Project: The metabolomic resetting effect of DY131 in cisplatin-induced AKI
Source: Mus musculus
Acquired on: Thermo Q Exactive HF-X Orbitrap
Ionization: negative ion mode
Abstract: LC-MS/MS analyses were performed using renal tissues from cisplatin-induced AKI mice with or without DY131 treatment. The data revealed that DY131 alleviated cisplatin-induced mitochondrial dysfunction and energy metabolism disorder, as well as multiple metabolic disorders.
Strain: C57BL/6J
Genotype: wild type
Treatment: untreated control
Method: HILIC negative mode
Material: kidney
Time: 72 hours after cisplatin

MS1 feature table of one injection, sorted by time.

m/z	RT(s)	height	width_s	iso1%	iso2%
191.988	11	1.8e4	5	-	-
223.019	12	2.0e4	10	-	-
308.186	15	1.9e4	5	-	-
282.251	16	2.5e4	13	-	-
128.900	16	2.0e4	10	-	-
334.938	16	1.9e4	6	-	-
253.092	16	1.4e4	5	-	-
153.029	18	2.1e4	8	-	-
96.976	19	4.4e4	10	-	-
230.015	19	1.3e4	6	-	-
192.065	20	2.0e4	10	-	-
350.005	24	1.9e5	6	-	-
96.959	28	2.1e5	45	-	-
261.007	28	2.0e5	6	-	-
87.007	28	1.4e5	20	-	-
156.990	29	1.4e5	8	-	-
727.552	31	2.0e5	4	-	-
677.535	32	2.3e5	4	-	-
827.618	32	1.4e5	5	-	-
653.536	32	1.3e5	4	-	-
138.969	32	1.2e5	7	-	-
84.008	32	9.2e4	5	-	-
130.943	34	1.7e5	8	-	-
139.937	34	9.8e4	7	-	-
115.075	35	2.1e5	15	-	-
143.107	35	1.0e5	7	-	-
206.938	36	1.9e5	8	-	-
130.086	37	1.1e5	21	-	-
159.029	40	2.3e5	5	-	-
818.588	41	1.7e5	4	-	-
112.987	42	2.2e5	4	-	-
179.037	42	1.3e5	39	-	-
186.044	42	9.0e4	9	-	-
127.014	43	2.0e5	6	-	-
241.020	43	1.7e5	4	-	-
377.236	43	1.5e5	9	-	-
176.034	43	7.8e4	9	-	-
375.220	44	2.2e5	4	-	-
166.993	44	1.5e5	14	-	-
163.017	44	9.9e4	11	-	-
178.050	44	9.5e4	15	-	-
482.119	44	8.2e4	7	-	-
451.089	45	1.7e5	9	-	-
397.259	45	1.4e5	5	-	-
339.199	45	1.0e5	13	-	-
111.019	46	2.2e5	15	-	-
139.937	47	2.1e5	9	-	-
167.979	47	1.9e5	4	-	-
496.247	47	1.3e5	11	-	-
164.985	47	8.6e4	7	-	-
103.039	47	8.3e4	20	-	-
135.044	48	1.6e5	25	-	-
138.969	48	1.5e5	88	-	-
126.030	48	8.1e4	12	-	-
126.935	49	1.7e5	4	-	-
152.985	49	1.4e5	4	-	-
109.941	49	1.1e5	18	-	-
111.946	49	1.0e5	6	-	-
149.985	49	7.1e4	15	-	-
188.019	50	1.2e5	5	-	-
191.055	50	7.7e4	6	-	-
92.024	50	6.2e4	8	-	-
160.039	50	5.2e4	5	-	-
264.000	51	1.1e5	4	-	-
254.981	51	5.2e4	7	-	-
162.018	51	4.8e4	11	-	-
476.278	52	1.3e5	11	31	-
169.122	52	1.2e5	5	-	-
155.107	52	6.6e4	5	-	-
870.618	52	5.7e4	7	-	-
826.594	52	4.5e4	7	-	-
94.029	52	3.9e4	7	-	-
133.001	52	2.8e4	7	-	-
225.006	53	1.5e5	6	-	-
838.559	53	9.2e4	7	-	-
448.245	53	6.7e4	7	-	-
179.996	53	5.8e4	5	-	-
768.545	53	1.2e5	7	-	-
172.024	53	9.0e4	6	-	-
72.008	53	4.6e4	9	-	-
165.091	53	3.6e4	5	-	-
265.056	54	2.3e5	5	-	-
144.029	54	1.4e5	5	-	-
340.978	54	1.4e5	6	-	-
338.981	54	1.2e5	5	-	-
342.974	54	5.0e4	4	-	-
84.008	54	4.9e4	11	-	-
76.969	54	4.3e4	12	-	-
222.080	54	3.2e4	5	-	-
204.050	55	5.0e4	5	-	-
430.241	55	2.9e4	4	-	-
274.923	56	1.4e5	6	-	-
272.925	56	9.0e4	5	-	-
236.949	56	7.3e4	5	-	-
276.920	57	6.1e4	4	-	-
109.990	57	5.6e4	9	-	-
167.001	58	2.2e5	5	-	-
243.992	58	1.4e5	4	-	-
845.609	58	1.3e5	10	-	-
384.257	58	8.3e4	5	-	-
386.274	58	6.9e4	5	-	-
206.154	58	5.2e4	10	-	-
193.008	58	3.2e4	8	-	-
136.942	59	1.9e5	12	-	-
167.978	59	7.0e4	7	-	-
293.175	60	2.0e5	6	-	-
163.039	60	1.8e5	5	-	-
819.592	60	1.8e5	17	-	-
874.595	60	1.5e5	17	-	-
154.036	60	1.4e5	6	-	-
482.120	60	1.4e5	8	-	-
755.487	60	1.1e5	8	-	-
126.030	60	8.9e4	29	-	-
724.522	60	8.8e4	4	-	-
760.492	60	8.2e4	9	-	-
100.003	60	7.1e4	14	-	-
194.012	60	7.0e4	9	-	-
158.008	60	6.2e4	7	-	-
265.075	60	5.0e4	12	-	-
271.227	61	1.7e5	8	-	-
736.492	61	1.7e5	8	-	-
236.105	61	1.1e5	6	-	-
222.080	61	9.9e4	4	-	-
298.246	61	7.6e4	5	-	-
221.154	61	6.4e4	6	-	-
167.118	61	4.5e4	6	-	-
269.212	62	1.5e5	6	-	-
185.118	62	1.1e5	11	-	-
751.545	62	1.0e5	4	-	-
256.064	62	9.3e4	6	-	-
116.034	63	1.1e5	129	-	-
483.004	63	1.0e5	6	40	-
229.944	63	9.1e4	7	-	-
267.196	63	8.3e4	6	-	-
714.506	63	6.8e4	9	-	-
312.171	63	6.0e4	33	-	-
368.262	63	6.0e4	4	-	-
178.053	63	1.3e5	7	-	-
217.002	63	1.3e5	18	-	-
277.122	63	1.2e5	7	-	-
875.599	63	1.2e5	9	-	-
719.487	63	1.1e5	5	-	-
239.164	63	1.1e5	12	-	-
894.616	63	1.1e5	14	-	-
248.079	63	8.3e4	7	-	-
228.033	63	7.3e4	5	-	-
220.046	63	6.4e4	11	-	-
109.941	63	6.2e4	18	-	-
848.581	64	1.1e5	13	-	-
183.102	64	4.6e4	24	-	-
228.990	64	4.4e4	26	-	-
201.024	64	4.4e4	20	-	-
76.969	64	4.3e4	8	-	-
496.247	64	2.8e4	7	-	-
144.044	65	7.2e4	10	-	-
485.001	65	6.5e4	6	-	-
202.987	65	6.1e4	4	-	-
888.577	66	1.8e5	15	53	-
153.018	66	6.9e4	11	-	-
254.049	66	6.7e4	8	-	-
224.911	67	9.1e4	19	-	-
824.580	67	8.8e4	17	-	-
154.036	67	6.3e4	14	-	-
127.014	67	5.2e4	14	-	-
230.121	67	5.0e4	16	-	-
223.081	69	2.0e5	5	-	-
208.064	69	1.3e5	14	-	-
159.065	69	6.3e4	9	-	-
206.154	69	5.3e4	14	-	-
213.149	69	2.5e4	5	-	-
142.050	70	5.9e4	8	-	-
135.044	71	1.1e5	15	-	-
238.986	71	7.2e4	6	-	-
206.048	71	4.2e4	11	-	-
299.258	72	1.0e5	14	-	-
97.039	72	1.0e5	8	-	-
826.594	72	6.7e4	14	-	-
162.055	72	2.7e4	7	-	-
91.029	72	2.7e4	4	-	-
84.008	72	4.9e4	12	-	-
182.012	73	9.4e4	7	-	-
227.201	73	3.8e4	6	-	-
174.016	74	9.3e4	5	-	-
451.089	74	6.6e4	6	-	-
105.018	74	5.3e4	18	-	-
161.008	75	2.3e5	10	-	-
85.003	75	2.1e5	36	-	-
194.989	75	1.8e5	8	-	-
71.013	75	1.0e5	21	-	-
822.565	75	8.1e4	18	83	-
190.035	75	7.0e4	25	-	-
156.000	75	5.5e4	13	-	-
186.076	75	3.7e4	16	-	-
96.959	76	9.6e4	44	-	-
202.050	76	7.0e4	15	-	-
293.033	76	6.7e4	5	-	-
90.026	76	6.0e4	8	-	-
211.071	77	2.2e5	5	-	-
159.029	77	1.2e5	24	-	-
179.996	77	9.8e4	33	-	-
